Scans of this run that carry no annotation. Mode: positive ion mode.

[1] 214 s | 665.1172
106.895 43, 253.041 37, 304.162 40, 311.082 73, 333.058 48, 353.051 35, 355.044 1000, 355.233 53, 355.285 33, 356.046 146, 357.044 98, 358.056 37, 367.028 37, 372.305 36, 385.044 114, 386.061 46, 414.994 36, 510.130 35, 593.116 44, 645.123 35, 659.089 47, 665.118 57

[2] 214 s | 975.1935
333.064 142, 334.066 26, 355.044 1000, 356.050 152, 357.047 52, 385.051 22, 659.103 23, 661.099 43, 665.115 127, 666.120 44, 667.107 22

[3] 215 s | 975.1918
333.063 78, 355.045 1000, 356.048 180, 357.045 64, 659.095 22, 665.115 151, 666.115 55

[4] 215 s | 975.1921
311.086 27, 333.063 63, 334.070 57, 355.044 1000, 356.046 148, 357.044 65, 665.117 179, 666.124 46

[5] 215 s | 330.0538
154.059 68, 154.927 66, 156.011 129, 156.072 56, 157.025 46, 174.038 51, 184.026 84, 207.074 56, 214.091 78, 229.085 71, 235.037 71, 239.063 116, 240.029 86, 245.135 48, 248.055 63, 259.016 61, 262.073 63, 288.025 142, 291.074 58, 311.090 203, 325.026 71, 330.052 1000

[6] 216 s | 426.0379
116.027 150, 156.011 366, 158.006 67, 182.065 73, 247.054 180, 253.103 63, 266.004 63, 271.043 61, 275.058 89, 310.975 85, 311.013 144, 312.087 101, 313.010 69, 318.056 63, 329.020 202, 331.203 61, 385.047 235, 401.464 63, 420.070 71, 421.796 65, 424.224 79, 426.038 1000

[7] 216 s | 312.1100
92.049 157, 108.044 197, 125.058 23, 127.050 21, 141.054 37, 154.062 78, 155.069 105, 156.012 612, 156.077 1000, 157.014 47, 157.080 86, 158.008 22, 173.059 79, 218.023 124, 230.080 31, 236.033 22, 245.103 192, 246.106 24

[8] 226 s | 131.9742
86.096 1000, 89.021 35, 90.947 31, 98.998 46, 113.969 44, 122.017 38

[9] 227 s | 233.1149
82.026 77, 113.963 58, 115.052 64, 130.893 109, 135.079 138, 169.096 90, 171.148 164, 172.076 77, 176.145 68, 180.996 77, 187.006 51, 211.933 68, 233.111 1000

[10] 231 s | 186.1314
75.027 55, 117.067 52, 125.063 76, 127.095 240, 128.062 49, 130.005 86, 131.083 83, 141.085 44, 145.105 94, 146.102 60, 157.100 130, 159.120 68, 163.114 1000, 164.115 73, 165.108 78, 179.953 81, 181.127 297, 182.126 125

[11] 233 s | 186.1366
74.930 55, 75.026 44, 83.088 44, 93.037 79, 97.989 52, 99.985 45, 106.965 39, 116.968 45, 127.093 122, 129.069 41, 135.947 45, 145.104 126, 159.124 57, 161.974 42, 162.000 47, 163.091 52, 163.115 1000, 164.110 39, 168.102 45, 168.918 45, 170.915 45, 181.124 316

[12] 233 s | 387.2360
123.041 943, 132.100 771, 145.101 857, 175.034 857, 196.971 800, 232.922 771, 232.970 857, 251.203 543, 252.139 771, 254.821 600, 273.088 771, 283.171 1000, 304.934 714, 307.150 686, 319.094 571, 331.154 743, 345.827 543, 351.289 543, 356.872 686, 362.886 743, 385.222 657, 385.301 886

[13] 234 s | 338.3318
83.049 298, 83.087 634, 86.061 692, 95.088 308, 109.100 269, 111.085 279, 111.109 385, 125.134 279, 155.068 308, 167.146 365, 170.145 288, 194.202 298, 198.177 317, 207.165 298, 226.216 538, 265.254 385, 270.927 308, 285.030 327, 303.311 558, 321.315 1000, 324.049 279, 336.152 269

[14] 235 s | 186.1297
79.019 59, 80.018 39, 84.960 196, 95.015 68, 97.968 39, 99.062 52, 107.053 57, 117.063 68, 118.978 61, 125.062 54, 126.969 46, 127.094 329, 129.074 57, 135.081 41, 139.080 59, 145.105 152, 149.013 44, 150.991 65, 161.984 50, 163.116 1000, 165.006 65, 181.126 388

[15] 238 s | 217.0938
133.934 935, 145.048 718, 160.011 348, 163.078 739, 163.148 674, 181.084 652, 190.901 848, 194.939 478, 198.183 500, 202.077 696, 203.029 1000, 210.054 696, 212.944 348

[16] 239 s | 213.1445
81.069 89, 88.868 127, 99.988 61, 107.073 121, 133.084 95, 144.000 63, 145.042 69, 152.113 75, 154.125 75, 155.974 86, 162.004 61, 171.005 109, 172.952 58, 190.087 81, 195.102 144, 195.121 389, 197.119 66, 200.099 98, 204.972 98, 206.935 78, 213.145 1000

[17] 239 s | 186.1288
75.026 220, 79.024 127, 89.043 83, 93.039 83, 95.016 73, 99.062 56, 119.971 49, 125.960 54, 127.096 181, 142.158 54, 145.136 73, 157.098 51, 163.085 68, 163.116 1000, 163.942 59, 181.126 345, 182.125 110, 183.115 59, 186.130 240

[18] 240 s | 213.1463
84.958 42, 95.084 37, 97.991 33, 109.103 41, 114.076 53, 125.987 47, 149.945 56, 151.153 55, 170.946 36, 188.929 48, 195.125 182, 207.138 55, 213.146 1000

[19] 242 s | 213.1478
96.938 79, 133.087 87, 161.098 77, 172.960 49, 177.083 100, 182.129 85, 186.183 77, 188.932 49, 188.972 49, 193.044 82, 195.075 69, 195.124 154, 196.113 92, 207.050 56, 209.076 77, 213.145 1000

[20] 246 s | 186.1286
75.025 194, 83.083 49, 89.043 146, 90.043 49, 93.034 51, 107.052 51, 109.108 44, 113.965 62, 115.051 62, 115.959 108, 123.122 51, 126.100 79, 127.095 77, 145.104 230, 162.005 93, 162.951 64, 163.114 1000, 167.090 64, 177.968 93, 181.127 331, 182.132 95, 186.127 168

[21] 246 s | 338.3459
83.085 163, 85.098 90, 95.083 87, 97.104 128, 123.123 218, 128.140 84, 135.119 116, 165.162 172, 171.134 137, 184.166 160, 198.198 84, 200.084 99, 211.218 96, 232.900 108, 258.850 84, 281.043 102, 294.944 93, 303.170 99, 318.049 93, 321.313 416, 322.321 142, 338.342 1000

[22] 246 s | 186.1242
75.024 99, 84.958 78, 86.044 68, 95.014 66, 107.086 66, 113.064 111, 127.090 52, 141.046 68, 145.103 236, 146.108 76, 147.086 87, 154.085 45, 155.091 54, 161.100 83, 162.997 42, 163.114 1000, 164.120 238, 168.919 45, 172.996 68, 181.125 498, 183.128 42

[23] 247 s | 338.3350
84.092 480, 86.094 373, 87.048 467, 97.099 347, 101.074 360, 128.095 333, 139.151 373, 150.135 373, 163.149 547, 171.136 360, 221.113 400, 226.220 720, 248.258 453, 249.075 347, 251.244 640, 256.016 400, 290.142 360, 303.302 373, 305.049 600, 319.286 614, 321.317 1000, 332.018 467

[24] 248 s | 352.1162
97.060 90, 107.081 55, 136.930 70, 142.136 67, 145.100 95, 155.124 57, 157.099 62, 179.145 67, 195.119 72, 212.206 57, 229.094 75, 233.959 82, 241.106 67, 245.080 60, 268.879 65, 324.082 67, 334.113 110, 335.270 127, 337.219 67, 338.340 105, 348.998 100, 352.113 1000

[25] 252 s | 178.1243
119.048 87, 133.066 180, 155.186 93, 178.124 1000

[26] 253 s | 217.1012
94.064 63, 109.100 85, 112.921 107, 139.041 76, 143.096 82, 144.094 60, 152.894 60, 217.104 1000

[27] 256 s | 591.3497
117.070 31, 179.087 25, 191.087 50, 233.132 151, 278.190 1000, 279.194 165

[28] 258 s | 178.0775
119.044 44, 131.002 32, 141.859 46, 150.046 50, 153.041 40, 167.023 38, 172.952 21, 178.077 1000

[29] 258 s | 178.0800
84.080 28, 84.960 21, 91.058 56, 102.088 41, 119.048 102, 121.940 20, 129.052 24, 131.001 19, 131.086 33, 169.063 25, 178.078 1000

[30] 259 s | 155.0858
109.103 58, 115.055 65, 129.069 68, 131.043 60, 131.975 126, 139.054 58, 145.837 80, 153.058 106, 155.083 1000

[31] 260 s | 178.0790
74.967 17, 112.943 31, 119.052 48, 125.965 16, 140.976 26, 142.995 32, 149.018 14, 155.024 28, 155.942 25, 156.072 25, 160.027 14, 176.059 59, 178.078 1000

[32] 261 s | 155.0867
103.954 33, 115.959 35, 139.108 32, 140.064 28, 145.061 27, 155.085 1000

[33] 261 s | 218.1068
80.946 46, 124.024 50, 155.970 63, 163.106 63, 184.948 57, 186.061 59, 202.074 176, 203.086 724, 204.071 59, 215.088 57, 216.086 57, 218.108 1000

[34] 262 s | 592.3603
117.068 31, 179.086 26, 191.085 27, 205.102 38, 233.132 106, 278.190 1000, 279.193 271, 280.195 38

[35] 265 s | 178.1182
83.046 1000, 91.054 763, 119.049 658, 120.055 447, 128.063 763, 139.082 842, 152.057 737, 154.943 868, 176.049 816

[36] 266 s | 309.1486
93.068 117, 99.078 62, 111.079 74, 115.959 65, 118.921 74, 133.082 86, 199.055 83, 215.084 65, 221.105 135, 238.026 62, 252.177 49, 271.205 102, 274.092 62, 275.267 74, 277.945 105, 281.900 77, 291.277 95, 292.164 55, 293.097 71, 309.145 1000

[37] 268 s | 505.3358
107.035 83, 123.082 70, 127.103 92, 135.000 53, 183.104 92, 208.831 68, 248.809 51, 265.080 73, 328.962 46, 360.329 73, 362.655 73, 362.897 44, 381.190 63, 412.106 63, 466.052 68, 475.002 51, 476.963 78, 477.170 80, 479.178 56, 480.875 85, 483.999 44, 505.332 1000

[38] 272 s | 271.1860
88.074 116, 203.034 75, 210.999 72, 223.951 86, 225.216 75, 231.015 158, 240.079 58, 249.172 192, 255.199 116, 271.185 1000

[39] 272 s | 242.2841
155.025 61, 162.135 96, 169.988 107, 189.159 52, 191.153 81, 203.099 81, 208.973 116, 226.175 93, 227.166 67, 232.201 64, 242.288 1000

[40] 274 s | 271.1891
119.991 94, 123.082 60, 147.120 76, 200.046 86, 203.161 112, 205.072 42, 228.097 76, 235.101 104, 254.137 89, 266.917 96, 271.187 1000

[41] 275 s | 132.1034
86.095 1000, 87.100 197, 90.901 54, 99.004 115, 122.024 79

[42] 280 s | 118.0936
74.932 463, 76.928 1000, 90.902 488

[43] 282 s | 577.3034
122.027 57, 173.149 66, 188.070 50, 189.011 50, 191.086 118, 218.098 61, 233.129 92, 234.104 59, 239.964 59, 258.882 48, 278.188 1000, 279.188 160, 329.006 70, 342.223 57, 369.192 50, 388.998 74, 402.073 57, 405.060 77, 459.341 72, 509.164 77, 553.002 68, 556.019 59

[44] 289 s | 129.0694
91.053 78, 110.060 71, 118.943 49, 129.070 1000

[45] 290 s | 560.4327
99.078 177, 113.100 111, 117.090 919, 118.089 258, 157.116 136, 175.132 815, 175.221 118, 233.174 387, 252.224 136, 267.858 107, 291.208 232, 318.815 107, 349.258 255, 389.038 114, 456.910 125, 483.342 162, 500.916 125, 531.978 114, 541.238 144, 541.393 1000, 542.401 240, 558.420 978

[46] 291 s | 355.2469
97.104 69, 121.100 76, 131.087 48, 135.122 82, 150.060 96, 153.092 82, 217.158 43, 241.995 66, 251.104 48, 287.080 94, 288.052 87, 294.177 50, 295.095 55, 297.084 73, 298.974 41, 308.912 50, 313.036 69, 338.333 57, 352.838 53, 353.175 92, 353.237 66, 355.247 1000

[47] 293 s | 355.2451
100.073 51, 114.091 47, 175.131 63, 185.134 45, 195.085 63, 212.878 61, 227.168 45, 230.113 71, 232.896 49, 235.127 51, 255.945 61, 261.075 61, 277.146 41, 289.221 45, 306.686 53, 310.111 67, 319.294 43, 322.150 86, 337.145 63, 353.167 57, 353.280 49, 355.248 1000

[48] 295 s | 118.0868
115.052 46, 118.086 1000

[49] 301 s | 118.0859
94.945 35, 108.914 36, 118.087 1000

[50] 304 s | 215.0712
81.071 51, 112.984 56, 113.965 57, 121.013 39, 131.930 40, 131.978 44, 142.083 42, 152.030 47, 154.069 59, 160.009 39, 180.086 54, 184.112 400, 185.114 71, 200.035 57, 201.042 66, 204.066 256, 206.068 86, 206.813 42, 209.885 62, 212.106 302, 213.069 51, 215.072 1000

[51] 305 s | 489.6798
184.112 66, 212.108 65, 268.097 438, 269.101 86, 280.066 44, 286.109 26, 298.076 85, 299.079 16, 314.088 74, 316.086 138, 317.091 21, 319.099 52, 328.103 193, 329.106 21, 333.114 185, 334.097 171, 335.102 31, 342.119 538, 343.122 44, 378.087 17, 388.108 50, 489.680 1000

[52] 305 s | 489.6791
184.113 77, 212.108 80, 268.098 458, 269.101 82, 280.064 43, 286.109 20, 298.076 96, 299.079 18, 305.083 16, 314.087 79, 316.087 155, 317.090 32, 319.099 51, 328.102 188, 329.105 20, 333.114 176, 334.097 180, 335.101 35, 342.118 544, 343.121 56, 388.108 57, 489.680 1000

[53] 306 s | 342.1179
184.113 162, 185.117 91, 212.109 165, 213.110 28, 268.097 1000, 269.099 158, 280.065 45, 286.107 111, 298.076 103, 300.077 27, 314.087 196, 315.089 28, 316.086 176, 319.088 38, 327.085 68, 328.104 163, 332.056 57, 333.115 244, 333.283 26, 334.100 195, 335.100 37, 342.118 768

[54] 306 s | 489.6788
184.112 84, 212.107 100, 268.097 588, 269.101 104, 280.064 51, 286.108 25, 298.075 113, 299.079 19, 305.083 19, 314.086 84, 316.086 188, 317.088 27, 319.098 64, 328.102 249, 329.105 37, 333.114 207, 334.097 210, 335.101 34, 342.117 683, 343.120 75, 388.107 68, 489.679 1000

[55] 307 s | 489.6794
184.113 59, 212.107 53, 268.097 340, 269.101 58, 280.065 22, 286.107 15, 298.076 65, 305.082 14, 314.086 57, 316.087 118, 317.090 15, 319.099 37, 328.103 152, 329.106 15, 333.114 142, 334.097 119, 335.102 20, 342.118 417, 343.121 47, 360.077 14, 388.106 33, 489.679 1000

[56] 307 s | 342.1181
168.079 27, 184.113 145, 185.118 33, 212.106 144, 268.097 829, 269.102 125, 286.104 34, 298.076 96, 314.087 117, 316.087 152, 317.087 45, 319.105 41, 327.084 27, 328.102 201, 329.105 36, 333.070 32, 333.115 198, 333.858 30, 334.094 169, 335.101 53, 340.355 38, 342.118 1000

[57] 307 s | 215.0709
90.951 60, 103.007 96, 113.964 96, 121.011 52, 125.037 40, 131.974 52, 149.950 60, 156.078 49, 160.004 47, 168.076 34, 172.952 34, 179.002 34, 181.039 66, 182.099 43, 184.113 281, 190.049 212, 196.117 72, 200.037 84, 204.064 427, 206.068 150, 212.103 174, 215.072 1000

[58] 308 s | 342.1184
184.113 143, 185.114 44, 212.107 44, 213.111 44, 242.119 21, 268.097 577, 269.103 129, 270.084 20, 280.065 44, 286.111 31, 287.086 22, 298.074 51, 314.086 60, 316.086 96, 319.106 40, 328.104 164, 333.113 285, 333.305 34, 333.350 53, 334.103 113, 340.354 45, 342.118 1000

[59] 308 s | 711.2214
268.099 30, 274.073 25, 280.062 32, 298.074 67, 314.145 24, 316.086 182, 317.086 34, 334.098 189, 336.117 67, 370.056 44, 388.069 79, 398.091 461, 399.095 90, 416.102 1000, 417.105 171, 418.108 54, 420.088 21, 711.223 583

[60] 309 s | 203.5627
128.063 397, 156.146 244, 181.089 295, 183.002 423, 184.115 410, 195.060 1000

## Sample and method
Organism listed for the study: Homo sapiens
Acquired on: maXis
Study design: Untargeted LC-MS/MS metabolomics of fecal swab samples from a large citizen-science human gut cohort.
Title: AmericanGut3K dataset
MassIVE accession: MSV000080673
